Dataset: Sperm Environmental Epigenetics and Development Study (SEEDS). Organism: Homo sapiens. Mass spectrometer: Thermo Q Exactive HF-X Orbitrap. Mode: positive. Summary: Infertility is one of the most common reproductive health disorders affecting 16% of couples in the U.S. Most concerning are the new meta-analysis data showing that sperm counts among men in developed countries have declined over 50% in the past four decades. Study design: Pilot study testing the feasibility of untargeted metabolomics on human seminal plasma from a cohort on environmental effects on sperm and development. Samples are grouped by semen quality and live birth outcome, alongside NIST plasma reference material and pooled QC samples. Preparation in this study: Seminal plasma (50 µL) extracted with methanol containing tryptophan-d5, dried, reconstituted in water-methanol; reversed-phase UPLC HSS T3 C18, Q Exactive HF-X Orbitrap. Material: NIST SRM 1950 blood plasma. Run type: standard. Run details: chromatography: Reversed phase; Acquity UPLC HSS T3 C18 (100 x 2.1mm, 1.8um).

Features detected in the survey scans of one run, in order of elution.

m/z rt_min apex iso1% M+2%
107.001 2.20 1.2e5 - -
129.066 2.22 3.0e6 - -
122.939 2.22 1.5e5 - -
81.034 2.22 1.1e5 - -
118.943 2.25 7.2e6 - -
204.979 2.25 3.1e6 - -
226.064 2.25 1.2e5 - -
127.037 2.28 7.0e6 - -
207.018 2.28 4.9e6 - -
221.982 2.28 1.4e6 - -
235.998 2.28 1.0e6 - -
158.974 2.28 7.2e5 - -
221.033 2.28 6.6e5 - -
189.992 2.28 5.7e5 - -
175.977 2.28 4.9e5 - -
222.990 2.28 4.8e5 - -
241.155 2.28 4.7e5 - -
203.972 2.28 4.3e5 - -
199.008 2.28 3.6e5 - -
193.029 2.28 3.4e5 - -
185.029 2.28 2.0e5 - -
159.113 2.28 1.2e5 - -
107.052 2.30 3.5e5 - -
108.044 2.30 1.7e5 - -
139.075 2.30 1.1e5 - -
126.987 2.30 9.9e4 - -
144.998 2.33 2.9e6 - -
223.069 2.33 1.7e5 - -
208.959 2.33 1.3e5 - -
116.986 2.35 8.5e6 - -
149.961 2.35 8.2e6 - -
90.948 2.35 4.3e6 - -
126.055 2.35 7.6e5 - -
158.964 2.35 2.9e5 - -
150.972 2.35 1.1e5 - -
140.105 2.35 1.1e5 - -
128.042 2.35 1.0e5 - -
96.044 2.38 3.5e5 - -
104.966 2.38 1.7e5 - -
248.900 2.38 1.6e5 - -
